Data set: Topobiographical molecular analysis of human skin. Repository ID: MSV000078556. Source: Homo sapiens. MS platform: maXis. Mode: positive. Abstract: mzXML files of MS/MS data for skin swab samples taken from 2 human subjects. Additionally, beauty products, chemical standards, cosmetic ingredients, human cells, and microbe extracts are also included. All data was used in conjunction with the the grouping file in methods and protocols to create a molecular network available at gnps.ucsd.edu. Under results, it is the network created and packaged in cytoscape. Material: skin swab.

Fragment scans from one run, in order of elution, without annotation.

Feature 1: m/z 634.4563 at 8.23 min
data <- data.frame(mz_values = c(89.0598, 184.8850, 210.1133, 243.1863, 289.2417, 298.7386, 313.7503, 327.1923, 334.2898, 354.8885, 365.1339, 381.7146, 509.2448, 537.4367, 538.4454, 554.4628, 555.4639, 559.4290, 561.4871, 594.4153, 628.9525, 632.5577),
  intensity_values = c(812, 854, 897, 1111, 854, 854, 940, 940, 1111, 812, 854, 854, 812, 2264, 2522, 10000, 3462, 1880, 940, 854, 940, 897))

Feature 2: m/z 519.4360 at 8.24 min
data <- data.frame(mz_values = c(115.1116, 117.0905, 173.1536, 185.1353, 231.1948, 233.1756, 243.1747, 251.1849, 269.7197, 270.2198, 272.1942, 289.2423, 298.7419, 301.2169, 327.7614, 405.3170, 510.8924, 511.3952, 511.8976, 513.3702, 513.8716, 514.3691),
  intensity_values = c(1904, 1388, 4995, 679, 1560, 1139, 775, 584, 1398, 660, 1014, 1072, 689, 986, 746, 603, 10000, 7031, 1445, 3760, 2316, 1187))

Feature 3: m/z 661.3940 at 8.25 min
data <- data.frame(mz_values = c(111.0450, 118.9711, 141.1104, 142.9400, 158.1292, 189.1619, 191.1605, 195.0543, 204.0426, 221.0808, 221.1629, 233.1781, 239.0865, 243.1678, 265.0999, 365.1439, 427.7614, 451.3390, 541.4096, 581.4655, 582.5007, 650.9633),
  intensity_values = c(2778, 2334, 2222, 3333, 2222, 2222, 2444, 2668, 2668, 3333, 2112, 2222, 3444, 2222, 2112, 2556, 2222, 2556, 10000, 3444, 2556, 2334))

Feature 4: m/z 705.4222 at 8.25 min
data <- data.frame(mz_values = c(101.0604, 195.0616, 213.1619, 221.0742, 225.8113, 231.1515, 240.0035, 257.0035, 265.1047, 309.1331, 310.1442, 338.1031, 365.1364, 455.9504, 465.3679, 507.3670, 585.4299, 586.4388, 587.4368, 604.4414, 618.3301, 619.8636),
  intensity_values = c(2021, 2425, 1920, 2223, 2626, 1920, 1920, 2425, 4244, 2021, 1920, 1920, 7276, 2525, 2021, 2324, 10000, 5050, 3333, 2021, 2626, 2425))

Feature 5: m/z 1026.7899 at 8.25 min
data <- data.frame(mz_values = c(97.0654, 102.0944, 115.1111, 117.0898, 173.1531, 174.1608, 176.1350, 225.8800, 231.1955, 331.2146, 332.1995, 661.3649, 881.5067, 922.2961, 949.6359, 950.6961, 1009.0724, 1010.9393, 1021.7796, 1022.7820, 1023.7811, 1025.2701),
  intensity_values = c(961, 829, 1834, 1571, 1309, 742, 1004, 873, 1746, 829, 961, 917, 1091, 873, 829, 961, 873, 829, 5804, 10000, 5413, 786))

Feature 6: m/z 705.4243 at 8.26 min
data <- data.frame(mz_values = c(142.9395, 164.0818, 185.1582, 243.9931, 249.2195, 265.0993, 273.1474, 277.2536, 278.2940, 337.1130, 365.1392, 366.1409, 423.1193, 447.3311, 457.8329, 537.0220, 585.2030, 585.4326, 586.4377, 601.4111, 702.5029, 703.6363),
  intensity_values = c(2254, 1409, 1409, 1479, 1479, 2113, 1549, 1690, 1619, 1690, 7747, 2254, 1549, 1409, 1549, 1619, 1479, 10000, 3029, 1761, 1690, 1479))

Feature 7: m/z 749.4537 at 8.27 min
data <- data.frame(mz_values = c(115.1081, 117.0919, 173.1532, 175.1327, 214.1534, 233.1740, 241.1968, 243.1182, 250.1950, 269.7213, 270.2226, 298.7458, 327.7609, 347.2758, 356.7790, 482.3714, 629.4638, 630.4702, 669.4501, 743.0558, 743.5577, 744.0491),
  intensity_values = c(5999, 5121, 10000, 6561, 4641, 6402, 4001, 3280, 3119, 10000, 5679, 4239, 3360, 2479, 2720, 3439, 7043, 4001, 2560, 2881, 5200, 2881))

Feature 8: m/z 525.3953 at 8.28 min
data <- data.frame(mz_values = c(115.1119, 173.1527, 175.1309, 185.1327, 214.1560, 231.1956, 243.1769, 272.2002, 272.6992, 301.7191, 311.2182, 330.2408, 513.3706, 513.8716, 514.3716, 514.8738, 521.8813, 522.3843, 522.8870, 523.3874, 523.8877),
  intensity_values = c(920, 1810, 418, 490, 1224, 633, 1696, 1314, 430, 454, 406, 484, 1994, 3846, 3027, 526, 3732, 10000, 5590, 2557, 997))

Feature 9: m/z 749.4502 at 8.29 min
data <- data.frame(mz_values = c(115.1105, 142.9372, 159.1371, 173.1527, 175.1241, 185.1366, 231.1920, 232.1964, 233.1749, 250.1997, 269.7200, 289.2349, 298.7368, 301.2203, 327.7651, 330.2371, 429.2800, 629.4631, 630.4631, 649.4754, 743.0630, 744.0604),
  intensity_values = c(4922, 2619, 3016, 9680, 2699, 3492, 7143, 3016, 5557, 2779, 5873, 5557, 5238, 2539, 3254, 3809, 2619, 10000, 4447, 4047, 5000, 3889))

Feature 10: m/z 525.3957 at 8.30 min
data <- data.frame(mz_values = c(115.1116, 117.0902, 173.1541, 174.1572, 185.1330, 214.1552, 231.1943, 243.1778, 272.1971, 272.6996, 301.7184, 330.7405, 513.3706, 513.8712, 514.3735, 514.8799, 521.8850, 522.3865, 522.8881, 523.3902, 523.8856),
  intensity_values = c(984, 602, 1793, 501, 543, 1497, 636, 1616, 1230, 717, 615, 403, 1925, 4401, 1573, 589, 3406, 10000, 5371, 1421, 513))

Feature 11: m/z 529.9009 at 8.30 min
data <- data.frame(mz_values = c(115.1139, 116.1122, 117.0894, 173.1516, 233.1703, 249.0647, 251.1693, 269.7245, 271.2614, 282.1848, 309.2101, 318.7356, 365.1290, 484.3719, 487.8452, 510.8973, 521.3612, 521.8680, 522.3616, 522.8600, 524.9030, 525.3652),
  intensity_values = c(4536, 2371, 3402, 7010, 3402, 2474, 2784, 2784, 2268, 2371, 2268, 2474, 2784, 4433, 2268, 2268, 10000, 4742, 5464, 3711, 4021, 2990))

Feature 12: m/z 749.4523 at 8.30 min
data <- data.frame(mz_values = c(115.1109, 117.0906, 173.1542, 174.1584, 175.1312, 231.1979, 233.1758, 243.1759, 269.7196, 270.2189, 272.1987, 283.1095, 289.2323, 298.7426, 356.7804, 405.3263, 540.4185, 629.4614, 630.4699, 648.4680, 743.5524, 744.0528),
  intensity_values = c(4288, 2620, 10000, 4684, 3096, 6032, 3414, 3414, 6192, 3334, 3730, 2698, 7384, 3414, 3016, 2858, 3572, 9132, 4604, 3492, 3968, 2620))

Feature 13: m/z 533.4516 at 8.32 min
data <- data.frame(mz_values = c(115.1105, 117.0931, 141.1175, 173.1529, 243.1545, 309.2066, 348.2756, 354.1887, 365.1344, 429.3090, 485.3761, 486.8452, 504.3219, 520.9769, 521.3560, 521.8615, 524.9116, 525.4119, 529.8694, 530.3593, 530.8627, 531.3351),
  intensity_values = c(6101, 3293, 6101, 7443, 3293, 2928, 4515, 3051, 3051, 2928, 3293, 3293, 2806, 3293, 3538, 3903, 10000, 7806, 3171, 5734, 8540, 6831))

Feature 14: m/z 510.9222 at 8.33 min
data <- data.frame(mz_values = c(115.1118, 117.0909, 173.1536, 174.1567, 175.1331, 185.1348, 214.1549, 231.1945, 233.1755, 241.2000, 243.1770, 269.7196, 270.2200, 272.1959, 272.6996, 289.2373, 298.7390, 301.2186, 327.7619, 347.2781, 356.7778, 405.3227),
  intensity_values = c(3674, 2167, 10000, 1549, 974, 861, 2148, 3323, 1846, 730, 2161, 2551, 1810, 1561, 718, 1466, 2167, 861, 1116, 1306, 819, 1169))

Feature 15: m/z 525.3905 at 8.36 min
data <- data.frame(mz_values = c(115.1103, 173.1521, 214.1556, 231.1977, 232.2007, 243.1736, 273.1854, 289.2416, 301.2112, 330.2307, 429.2712, 513.3720, 513.8701, 514.3713, 514.8699, 518.8881, 519.3919, 521.8827, 522.3862, 522.8878, 523.3878, 523.8859),
  intensity_values = c(1974, 1676, 1453, 800, 987, 1136, 745, 745, 1285, 633, 614, 2197, 4356, 2346, 2160, 745, 782, 4153, 10000, 7615, 2533, 1043))

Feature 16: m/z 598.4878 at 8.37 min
data <- data.frame(mz_values = c(101.0624, 117.0923, 157.1232, 177.1047, 255.1234, 271.2057, 291.7188, 327.7610, 360.8651, 378.9890, 416.8124, 428.8601, 589.9380, 590.4395, 590.9450, 592.4166, 592.9222, 593.1851, 594.9878, 595.4631, 596.5059, 596.9077),
  intensity_values = c(1803, 1803, 3361, 1803, 1803, 1967, 1967, 1886, 1803, 1803, 2132, 2049, 10000, 5246, 2951, 3279, 3933, 1803, 1967, 1967, 7460, 2049))

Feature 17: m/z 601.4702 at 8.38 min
data <- data.frame(mz_values = c(145.1204, 157.1190, 175.1312, 233.0779, 233.1742, 236.1597, 263.2112, 273.2132, 291.2220, 311.2376, 319.7480, 351.2427, 365.1359, 589.9421, 590.4418, 592.4164, 592.9113, 597.4636, 598.4431, 598.9526, 599.0538, 599.4618),
  intensity_values = c(1507, 3630, 2945, 1849, 2398, 1507, 1507, 2329, 1576, 1576, 1918, 2055, 1507, 3561, 5067, 3425, 2602, 2192, 4315, 10000, 1576, 5205))

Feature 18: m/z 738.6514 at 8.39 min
data <- data.frame(mz_values = c(107.0836, 145.1226, 146.1257, 173.1531, 203.1634, 217.1795, 233.1736, 243.1740, 262.1896, 265.1953, 270.2243, 289.2375, 290.2442, 308.8605, 327.7681, 361.2956, 387.2621, 433.3546, 505.4125, 506.4178, 721.5815, 722.5839),
  intensity_values = c(913, 10000, 1392, 891, 587, 3196, 870, 565, 565, 565, 522, 6958, 1152, 587, 522, 1283, 522, 1652, 1044, 761, 1631, 674))

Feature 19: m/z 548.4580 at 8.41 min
data <- data.frame(mz_values = c(115.1115, 117.0910, 173.1556, 174.1591, 231.1940, 232.1877, 241.1983, 243.1753, 250.2061, 251.1912, 269.7177, 282.2817, 289.2379, 327.7610, 348.2867, 389.2406, 405.3167, 539.9113, 540.4148, 541.4147, 542.3926, 542.8978),
  intensity_values = c(1869, 1395, 3828, 1068, 1691, 1216, 1098, 1275, 1068, 1424, 2136, 950, 1216, 1395, 1483, 920, 950, 10000, 7002, 1483, 2521, 2077))

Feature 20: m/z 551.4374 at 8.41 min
data <- data.frame(mz_values = c(115.1120, 117.0870, 173.1545, 175.1297, 214.1529, 231.1951, 269.7139, 272.1998, 282.2784, 301.2207, 328.2592, 406.7588, 539.9128, 540.4150, 540.9210, 542.3864, 542.8883, 543.3925, 548.4262, 548.4963, 548.9271, 549.4330),
  intensity_values = c(3005, 1268, 3567, 1597, 1831, 1597, 1784, 1738, 1409, 1784, 2020, 1361, 3944, 10000, 3475, 3334, 3803, 2489, 5682, 2207, 6433, 1879))

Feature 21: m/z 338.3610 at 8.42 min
data <- data.frame(mz_values = c(107.9639, 121.0992, 135.1154, 142.1658, 170.1539, 171.1652, 184.8878, 198.1809, 207.2067, 215.0645, 240.2342, 255.2497, 303.3048, 308.8955, 319.2824, 321.3144, 322.3178),
  intensity_values = c(3455, 3819, 4002, 4002, 3819, 4184, 4002, 4184, 3274, 3819, 3092, 3092, 10000, 5273, 5638, 6549, 4184))

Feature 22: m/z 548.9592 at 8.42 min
data <- data.frame(mz_values = c(115.1117, 117.0902, 173.1540, 214.1524, 231.1939, 233.1749, 269.7193, 270.2224, 282.2850, 289.2359, 298.7440, 299.2427, 327.7573, 356.7859, 385.8033, 528.0071, 539.9145, 540.4159, 540.9167, 541.4211, 542.3912, 542.8908),
  intensity_values = c(2046, 2146, 5119, 2245, 2938, 925, 2510, 1287, 892, 2178, 2443, 1123, 1155, 1519, 958, 1684, 10000, 5050, 3203, 2410, 4985, 2081))

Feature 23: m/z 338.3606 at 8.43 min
data <- data.frame(mz_values = c(107.9680, 123.1115, 139.1077, 153.0971, 198.1806, 224.2098, 235.8725, 239.1787, 263.1208, 267.2519, 300.0356, 321.3207, 322.3162),
  intensity_values = c(4525, 5235, 4525, 5000, 4285, 6190, 4525, 5000, 4525, 5235, 5000, 4760, 10000))

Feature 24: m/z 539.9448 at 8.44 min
data <- data.frame(mz_values = c(101.0975, 115.1117, 117.0907, 173.1529, 174.1573, 175.1345, 214.1553, 231.1944, 232.1964, 233.1748, 241.2003, 243.1752, 269.7177, 289.2384, 291.2152, 298.7415, 299.2426, 301.2201, 327.7606, 330.2401, 347.2795, 405.3211),
  intensity_values = c(1073, 3851, 2095, 10000, 1516, 1704, 1176, 3134, 1874, 2403, 1091, 1380, 4498, 2095, 1073, 2708, 1176, 1073, 1261, 1312, 1737, 2384))

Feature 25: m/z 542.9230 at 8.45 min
data <- data.frame(mz_values = c(115.1113, 117.0916, 173.1531, 175.1327, 214.1551, 231.1964, 232.1960, 233.1738, 243.1766, 269.7186, 272.1964, 272.6982, 289.2388, 291.2203, 298.7424, 301.2170, 347.2798, 405.3149, 539.9116, 540.4124, 540.9144, 541.4186),
  intensity_values = c(5654, 1852, 9863, 2087, 7510, 5625, 1986, 4377, 7002, 4983, 2189, 2290, 2087, 1919, 2155, 1986, 1953, 2290, 6733, 10000, 6196, 2795))

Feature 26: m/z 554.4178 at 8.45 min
data <- data.frame(mz_values = c(115.1114, 173.1532, 174.1579, 214.1558, 231.1962, 243.1748, 272.1978, 272.6979, 273.1984, 301.7222, 330.2380, 429.2841, 542.3910, 542.8911, 543.3926, 543.8973, 550.9034, 551.4055, 551.9069, 552.4098, 552.4637, 552.9049),
  intensity_values = c(987, 2029, 488, 1182, 651, 1269, 477, 456, 477, 456, 521, 466, 3807, 4947, 2223, 1117, 8741, 10000, 8732, 3817, 542, 575))

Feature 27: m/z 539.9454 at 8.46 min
data <- data.frame(mz_values = c(115.1115, 117.0910, 173.1539, 174.1547, 175.1329, 214.1547, 231.1966, 233.1734, 241.1993, 243.1764, 269.7186, 270.2204, 272.1966, 289.2364, 298.7386, 299.2421, 327.7607, 328.2633, 347.2795, 356.7806, 405.3205, 463.3608),
  intensity_values = c(4584, 2279, 10000, 1315, 2375, 2077, 3953, 3041, 1595, 1780, 5189, 1306, 1858, 2463, 2935, 1472, 1253, 947, 1595, 1008, 956, 1499))

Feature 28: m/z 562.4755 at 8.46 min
data <- data.frame(mz_values = c(115.1122, 123.1180, 135.0760, 149.1354, 231.1949, 251.1596, 337.1071, 348.2887, 405.3162, 455.7548, 539.9042, 550.3679, 550.8746, 551.8777, 552.3893, 553.9326, 554.4191, 558.8951, 559.3898, 559.8890, 560.3926, 560.8560),
  intensity_values = c(2280, 2105, 1929, 2017, 3332, 2105, 1929, 4209, 2630, 2017, 2893, 2105, 2893, 3332, 2367, 4823, 2630, 2630, 10000, 6054, 2807, 2893))

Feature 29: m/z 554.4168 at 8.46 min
data <- data.frame(mz_values = c(115.1107, 173.1530, 214.1548, 231.1954, 243.1755, 272.1956, 272.6984, 301.2168, 301.7228, 330.7436, 542.3897, 542.8901, 543.3908, 543.8968, 550.9047, 551.4061, 551.9071, 552.4077),
  intensity_values = c(717, 1458, 851, 838, 847, 1050, 574, 638, 537, 435, 1458, 2960, 1615, 588, 6555, 10000, 6870, 2359))

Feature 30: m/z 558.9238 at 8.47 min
data <- data.frame(mz_values = c(115.1167, 173.1497, 176.1322, 191.0229, 231.2003, 233.1732, 243.9309, 247.0428, 250.0581, 289.2424, 309.2028, 365.2895, 494.7608, 550.3797, 550.8805, 551.3815, 551.8728, 553.9056, 554.4146, 555.4061, 556.4315, 557.3796),
  intensity_values = c(2414, 9197, 2414, 2529, 7469, 4481, 2414, 2529, 2757, 2414, 2414, 2414, 2529, 9883, 10000, 5515, 2414, 2529, 4711, 3103, 3103, 2872))

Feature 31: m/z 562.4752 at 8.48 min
data <- data.frame(mz_values = c(115.1127, 173.1506, 231.1949, 252.1689, 280.1810, 301.2178, 328.2612, 338.7225, 371.2988, 405.3193, 542.3810, 550.3772, 550.8817, 551.3819, 553.9291, 554.4304, 554.9314, 558.8876, 559.3887, 559.8945, 560.3602, 560.8634),
  intensity_values = c(1705, 3529, 2940, 1823, 2294, 1411, 1411, 1823, 1470, 1647, 3235, 2587, 2940, 2058, 5881, 7058, 2411, 4765, 10000, 5294, 3294, 3352))

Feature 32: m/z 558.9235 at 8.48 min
data <- data.frame(mz_values = c(115.1116, 173.1532, 175.1298, 193.0148, 231.1938, 251.0597, 251.1605, 252.1626, 289.2369, 291.2129, 310.2035, 339.7133, 423.1804, 539.9142, 550.3779, 550.8756, 551.3863, 553.9315, 554.4351, 554.9598, 555.3899, 555.8920),
  intensity_values = c(1735, 1324, 1096, 1141, 1461, 1871, 2282, 1187, 1780, 1918, 1871, 1141, 1141, 1780, 10000, 4018, 3058, 3653, 4293, 1232, 1780, 1507))

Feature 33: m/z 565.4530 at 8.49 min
data <- data.frame(mz_values = c(115.1145, 117.0961, 173.1512, 231.1903, 366.1450, 414.8215, 501.8199, 539.9072, 540.4170, 542.3871, 553.9248, 554.4260, 554.9368, 561.0867, 561.8749, 562.3712, 562.4429, 562.8116, 562.8710, 562.9447, 563.4484, 563.9510),
  intensity_values = c(874, 839, 1293, 1293, 874, 839, 874, 1504, 1223, 874, 1258, 2657, 1154, 1014, 2831, 1504, 8355, 1049, 1434, 10000, 4964, 2063))

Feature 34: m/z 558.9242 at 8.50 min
data <- data.frame(mz_values = c(115.1127, 117.0905, 173.1550, 174.1593, 231.1937, 233.1791, 247.0490, 249.0719, 251.1639, 280.1824, 289.2343, 309.2032, 539.9083, 540.4089, 550.3777, 550.8805, 551.3749, 553.9260, 554.4334, 554.9365, 555.3792, 555.8855),
  intensity_values = c(2653, 1755, 5021, 1510, 1102, 1184, 1591, 1225, 1102, 3389, 1225, 1591, 1674, 1347, 10000, 4693, 6041, 6737, 1306, 1755, 2450, 2367))

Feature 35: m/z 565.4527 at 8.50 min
data <- data.frame(mz_values = c(109.1009, 117.0919, 131.9038, 173.1512, 217.1805, 243.1770, 243.9372, 272.1920, 289.2335, 298.7351, 439.1397, 517.8864, 539.9247, 553.9186, 554.4382, 554.9313, 561.8717, 562.3722, 562.4431, 562.9417, 563.4449, 563.9469),
  intensity_values = c(707, 815, 625, 1766, 625, 598, 598, 652, 1141, 625, 598, 598, 978, 1576, 1820, 1005, 1549, 3015, 7227, 10000, 2744, 1820))

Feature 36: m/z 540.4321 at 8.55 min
data <- data.frame(mz_values = c(115.1116, 117.0902, 173.1531, 175.1328, 185.1326, 214.1554, 231.1947, 233.1750, 243.1764, 251.1851, 269.7196, 270.2217, 272.1977, 289.2366, 298.7391, 299.2432, 327.7602, 328.2596, 347.2764, 356.7825, 405.3197, 538.4306),
  intensity_values = c(5688, 1492, 10000, 2289, 1151, 1758, 4399, 2920, 2136, 923, 4109, 1504, 1340, 1694, 3110, 2086, 2162, 1366, 1796, 1492, 1327, 961))

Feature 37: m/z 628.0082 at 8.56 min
data <- data.frame(mz_values = c(117.0833, 157.1008, 157.1212, 177.1497, 199.0272, 215.1753, 234.1810, 284.8024, 290.7201, 331.2290, 355.7281, 389.2836, 445.3905, 553.3762, 618.9682, 619.4617, 619.9620, 621.4420, 625.1419, 625.3303, 625.6584, 626.4785),
  intensity_values = c(4446, 3519, 10000, 3704, 3704, 7226, 3704, 3519, 5188, 3519, 4631, 3704, 4077, 4077, 5188, 3889, 5557, 4261, 9080, 3889, 8153, 8704))

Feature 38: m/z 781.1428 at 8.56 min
data <- data.frame(mz_values = c(115.1107, 117.0917, 118.0966, 145.1180, 157.1232, 173.1536, 174.1482, 217.0839, 231.1936, 233.1720, 250.9204, 298.7386, 311.2094, 314.8994, 342.8279, 365.1288, 397.2159, 463.3542, 486.3795, 553.3836, 774.0452, 779.5137),
  intensity_values = c(10000, 6876, 3594, 3752, 3438, 6722, 2970, 3594, 4846, 5158, 3906, 2970, 2970, 3594, 2970, 4688, 2970, 3438, 2970, 3594, 3438, 3126))

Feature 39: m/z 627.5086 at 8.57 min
data <- data.frame(mz_values = c(99.0795, 117.0924, 157.1211, 186.1224, 203.1630, 218.1484, 231.1966, 233.1658, 264.1763, 271.2088, 295.1754, 344.2982, 356.7787, 377.3108, 465.3633, 539.4664, 572.7172, 618.9606, 619.1160, 619.4660, 620.9704, 621.4362),
  intensity_values = c(4580, 9584, 6457, 4372, 5208, 4792, 4792, 4372, 5208, 6249, 4372, 4372, 5208, 4792, 5833, 5625, 4372, 10000, 5208, 9584, 4372, 5833))

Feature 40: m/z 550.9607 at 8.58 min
data <- data.frame(mz_values = c(115.1113, 117.0909, 173.1527, 175.1310, 231.1927, 232.1958, 233.1735, 243.1755, 269.7193, 272.2010, 298.7399, 301.2146, 347.2855, 539.9118, 540.4169, 540.9145, 542.3908, 542.8900, 543.3933, 548.4265, 548.9257, 549.4301),
  intensity_values = c(2556, 1466, 3270, 1031, 1774, 763, 991, 723, 1318, 832, 902, 852, 803, 8344, 5825, 2041, 4093, 3121, 703, 10000, 7333, 2369))

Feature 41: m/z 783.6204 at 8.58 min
data <- data.frame(mz_values = c(115.1108, 157.1283, 173.1527, 202.1865, 207.1411, 214.9652, 231.1979, 232.1971, 233.1739, 234.1808, 289.2380, 362.8768, 465.3376, 772.0830, 772.5895, 773.0795, 780.5953, 781.0966, 781.2970, 781.5994, 781.9122, 782.0966),
  intensity_values = c(1455, 682, 1409, 545, 523, 500, 773, 818, 500, 523, 773, 523, 523, 773, 637, 523, 10000, 8794, 682, 8252, 523, 2181))

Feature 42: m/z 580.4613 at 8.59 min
data <- data.frame(mz_values = c(117.0962, 136.0598, 173.1545, 231.1971, 233.1729, 241.2030, 270.2276, 301.2297, 313.1941, 327.7680, 347.2895, 568.9321, 568.9884, 569.4359, 569.9397, 571.4095, 571.9118, 572.4192, 577.4506, 577.9501, 578.4513, 578.9564),
  intensity_values = c(2431, 1262, 4252, 1823, 2010, 1402, 1355, 1402, 1402, 1589, 1683, 4954, 1449, 4907, 2851, 4206, 3412, 1683, 7617, 10000, 6403, 2664))

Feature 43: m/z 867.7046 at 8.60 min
data <- data.frame(mz_values = c(115.1091, 116.1169, 117.0941, 129.9882, 173.1541, 174.1589, 203.1687, 231.1938, 232.1984, 233.1712, 289.2349, 311.2218, 339.1822, 348.7616, 369.2598, 377.1989, 429.2781, 433.7402, 859.6074, 864.5705, 865.3891, 865.4482),
  intensity_values = c(6742, 4786, 3696, 4349, 5869, 4131, 4567, 10000, 4567, 4786, 4786, 3696, 4131, 4131, 4131, 4567, 3044, 4349, 4131, 4131, 4131, 3478))

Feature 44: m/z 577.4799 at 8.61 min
data <- data.frame(mz_values = c(115.1111, 117.0912, 173.1541, 175.1342, 231.1961, 233.0750, 233.1729, 241.1979, 243.1737, 269.7193, 291.2176, 298.7419, 299.2430, 327.7572, 356.7782, 405.3204, 568.9343, 569.4360, 569.9396, 569.9854, 571.4154, 571.9153),
  intensity_values = c(1667, 1703, 3115, 751, 2014, 660, 897, 1154, 1081, 1484, 770, 1246, 623, 1356, 678, 770, 10000, 8388, 2657, 641, 1776, 1721))

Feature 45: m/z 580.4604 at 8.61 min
data <- data.frame(mz_values = c(115.1119, 116.1159, 117.0893, 173.1531, 214.1577, 231.1965, 233.1764, 243.1754, 272.1971, 301.2155, 327.7537, 414.8227, 540.4096, 568.9356, 569.4362, 569.9392, 571.4105, 571.9136, 577.4490, 577.9501, 578.4512, 578.9554),
  intensity_values = c(2195, 775, 867, 2564, 848, 1236, 1568, 1033, 775, 1107, 885, 959, 867, 4262, 4777, 3780, 2785, 1826, 7528, 10000, 3561, 1143))

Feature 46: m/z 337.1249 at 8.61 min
data <- data.frame(mz_values = c(162.9100, 335.1821),
  intensity_values = c(10000, 8746))

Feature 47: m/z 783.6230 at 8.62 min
data <- data.frame(mz_values = c(115.1102, 117.0907, 173.1536, 174.1535, 175.1315, 231.1951, 233.1763, 371.2440, 429.2856, 775.0359, 780.5930, 780.8543, 781.0963, 781.5968, 782.0950),
  intensity_values = c(823, 975, 1069, 517, 482, 446, 611, 540, 729, 470, 6099, 423, 10000, 4182, 1880))

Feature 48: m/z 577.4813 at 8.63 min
data <- data.frame(mz_values = c(115.1105, 117.0903, 173.1535, 174.1559, 175.1318, 214.1540, 231.1943, 233.1751, 269.7192, 270.2234, 272.1985, 289.2367, 298.7394, 299.2423, 327.7608, 347.2760, 568.9339, 569.4357, 569.9357, 570.4432, 571.4127, 571.9128),
  intensity_values = c(1556, 775, 2331, 546, 922, 646, 1409, 722, 1632, 769, 793, 964, 1233, 799, 952, 505, 10000, 6089, 2543, 904, 1651, 1632))

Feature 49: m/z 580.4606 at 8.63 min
data <- data.frame(mz_values = c(115.1121, 117.0913, 173.1541, 175.1334, 231.1956, 233.1756, 269.7175, 272.1977, 298.7410, 299.2399, 301.2164, 568.9341, 569.4361, 569.9384, 570.4368, 571.4129, 571.9140, 572.4156, 577.4464, 577.9496, 578.4507, 578.9503),
  intensity_values = c(991, 757, 2041, 472, 927, 702, 771, 472, 472, 803, 624, 3257, 3198, 1798, 551, 1826, 876, 715, 5713, 10000, 2854, 1101))

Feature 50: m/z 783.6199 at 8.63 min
data <- data.frame(mz_values = c(115.1117, 117.0897, 173.1523, 233.1758, 369.2666, 772.0826, 780.5930, 780.8245, 781.0952, 781.5972, 782.0988),
  intensity_values = c(712, 839, 1376, 536, 536, 654, 7803, 488, 10000, 4468, 1268))

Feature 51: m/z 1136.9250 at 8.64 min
data <- data.frame(mz_values = c(115.1114, 173.1190, 173.1522, 239.0681, 327.2393, 376.9597, 499.3071, 509.7567, 705.3568, 755.9953, 1076.0836, 1116.6664),
  intensity_values = c(9169, 9584, 9169, 10000, 10000, 9169, 8333, 9169, 7918, 7918, 8753, 7918))

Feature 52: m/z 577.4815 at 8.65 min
data <- data.frame(mz_values = c(115.1116, 117.0911, 173.1539, 175.1332, 231.1944, 233.1743, 243.1761, 269.7197, 270.2209, 272.1991, 289.2367, 298.7399, 299.2426, 327.7611, 328.2641, 568.9343, 569.4371, 569.9383, 570.4388, 571.4120, 571.9131, 572.4148),
  intensity_values = c(1575, 1331, 2543, 439, 830, 744, 541, 1318, 412, 482, 553, 848, 412, 560, 433, 10000, 5211, 2248, 709, 2065, 1279, 451))

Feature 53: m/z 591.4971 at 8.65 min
data <- data.frame(mz_values = c(117.0923, 173.1507, 175.1573, 233.1761, 251.1924, 270.2080, 337.1042, 457.8542, 479.8552, 568.9317, 569.4464, 580.9386, 582.9466, 583.4520, 583.9479, 587.9091, 588.3710, 588.4138, 588.9124, 589.4098, 589.5685, 589.9019),
  intensity_values = c(4182, 10000, 2001, 3001, 2364, 2272, 2909, 2545, 2818, 3182, 3272, 3182, 3911, 6183, 3365, 8455, 2728, 8274, 4910, 5456, 2364, 2638))

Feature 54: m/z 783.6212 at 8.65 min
data <- data.frame(mz_values = c(115.1111, 117.0896, 173.1536, 175.1307, 772.5695, 780.4587, 780.5942, 781.0961, 781.5964, 782.1014),
  intensity_values = c(841, 1186, 1466, 449, 433, 497, 9912, 10000, 4761, 1715))

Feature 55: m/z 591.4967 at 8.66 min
data <- data.frame(mz_values = c(107.9681, 115.1123, 157.1233, 173.1550, 174.1557, 233.1676, 283.2614, 568.9439, 571.4074, 579.4016, 579.9052, 580.4030, 580.9212, 582.9518, 583.4517, 583.9499, 584.4390, 587.9164, 588.4128, 588.5026, 588.9160, 589.4046),
  intensity_values = c(3049, 4746, 2457, 8983, 3983, 3474, 3812, 3390, 3983, 2627, 3474, 3728, 2373, 9491, 7798, 4659, 3136, 6691, 6356, 2457, 10000, 3049))

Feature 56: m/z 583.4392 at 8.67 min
data <- data.frame(mz_values = c(115.1113, 173.1539, 185.1346, 214.1546, 231.1960, 243.1766, 272.1971, 571.4116, 571.9141, 572.4142, 579.9262, 580.4271, 580.9296, 581.4302, 581.9312),
  intensity_values = c(778, 1124, 432, 956, 629, 631, 562, 1639, 1082, 841, 5792, 10000, 6846, 2160, 495))

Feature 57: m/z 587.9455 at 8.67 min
data <- data.frame(mz_values = c(101.0989, 115.1125, 117.0884, 173.1523, 231.1960, 272.6976, 338.2181, 365.1405, 366.1341, 568.9293, 579.3977, 579.9008, 580.3951, 580.9063, 581.0783, 582.9455, 583.4499, 583.9382, 584.4078, 584.7851, 586.1060, 586.4388),
  intensity_values = c(3117, 4301, 3655, 5270, 4518, 2903, 3978, 3117, 3655, 4301, 10000, 8921, 6235, 4518, 3440, 6345, 6345, 3334, 4836, 3549, 3549, 3655))

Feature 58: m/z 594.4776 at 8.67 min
data <- data.frame(mz_values = c(99.0836, 115.1111, 173.1512, 231.1970, 233.1731, 283.7434, 289.2352, 310.2249, 568.9264, 569.4352, 582.9497, 583.4515, 583.9559, 590.9928, 591.3886, 591.4628, 591.5596, 591.8403, 591.8892, 591.9642, 592.4656, 592.9726),
  intensity_values = c(473, 608, 743, 1216, 507, 422, 524, 422, 693, 574, 861, 2651, 1182, 439, 1284, 10000, 507, 558, 929, 8276, 5068, 2433))

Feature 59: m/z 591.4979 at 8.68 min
data <- data.frame(mz_values = c(115.1108, 173.1533, 231.1958, 269.7149, 312.7535, 370.7919, 405.3149, 568.9370, 569.4349, 579.4007, 579.9051, 580.3989, 582.9485, 583.4520, 583.9520, 587.9138, 588.0734, 588.4123, 588.9147, 589.3802, 589.4137, 589.8864),
  intensity_values = c(2079, 7777, 1577, 1398, 1398, 1613, 1434, 1935, 1613, 3263, 2259, 2367, 9928, 5986, 2223, 6022, 1792, 10000, 6453, 3549, 6381, 1613))

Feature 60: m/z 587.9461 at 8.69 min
data <- data.frame(mz_values = c(115.1118, 117.0909, 173.1531, 231.1980, 232.1983, 233.1782, 247.0430, 280.1857, 309.2057, 338.2239, 347.2784, 568.9301, 579.4026, 579.9000, 580.3983, 582.4172, 582.9507, 583.4479, 584.4161, 584.9568, 586.0957, 586.4355),
  intensity_values = c(10000, 3193, 4044, 2696, 2128, 2554, 2696, 2767, 2910, 3335, 2837, 2981, 9575, 8372, 3193, 2483, 8939, 4044, 5037, 3052, 2554, 2767))

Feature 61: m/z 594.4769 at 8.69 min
data <- data.frame(mz_values = c(115.1114, 173.1526, 289.2330, 568.9324, 569.4336, 571.4150, 571.9053, 582.9498, 583.4514, 583.9482, 584.4573, 587.8613, 590.8900, 591.3957, 591.4623, 591.8885, 591.9644, 592.3226, 592.4011, 592.4642, 592.5526, 592.9617),
  intensity_values = c(1651, 985, 636, 591, 621, 788, 621, 1606, 863, 439, 470, 470, 1757, 1940, 9334, 1288, 10000, 667, 894, 5848, 424, 2364))

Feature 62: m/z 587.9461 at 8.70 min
data <- data.frame(mz_values = c(115.1133, 117.0891, 173.1539, 175.1390, 231.1944, 233.1758, 280.1844, 289.2373, 338.2228, 568.9304, 575.9432, 579.1186, 579.3991, 579.8994, 580.4050, 582.9548, 583.4514, 583.9568, 584.4083, 585.1093, 586.1027, 586.4390),
  intensity_values = c(3798, 2732, 6623, 1853, 5000, 2639, 2639, 2083, 2269, 4957, 1760, 1899, 4538, 7317, 6716, 10000, 5418, 1945, 4864, 1899, 1945, 4213))

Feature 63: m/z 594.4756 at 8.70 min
data <- data.frame(mz_values = c(115.1095, 117.0907, 173.1521, 231.1938, 243.1723, 310.2317, 341.7686, 568.9369, 569.4388, 571.4114, 582.9492, 583.4515, 583.9540, 584.4630, 590.8882, 591.3936, 591.4607, 591.8978, 591.9645, 592.4681, 592.9701),
  intensity_values = c(417, 858, 1170, 800, 475, 510, 429, 823, 684, 417, 1078, 1078, 834, 556, 1089, 869, 8330, 1460, 10000, 4207, 1495))
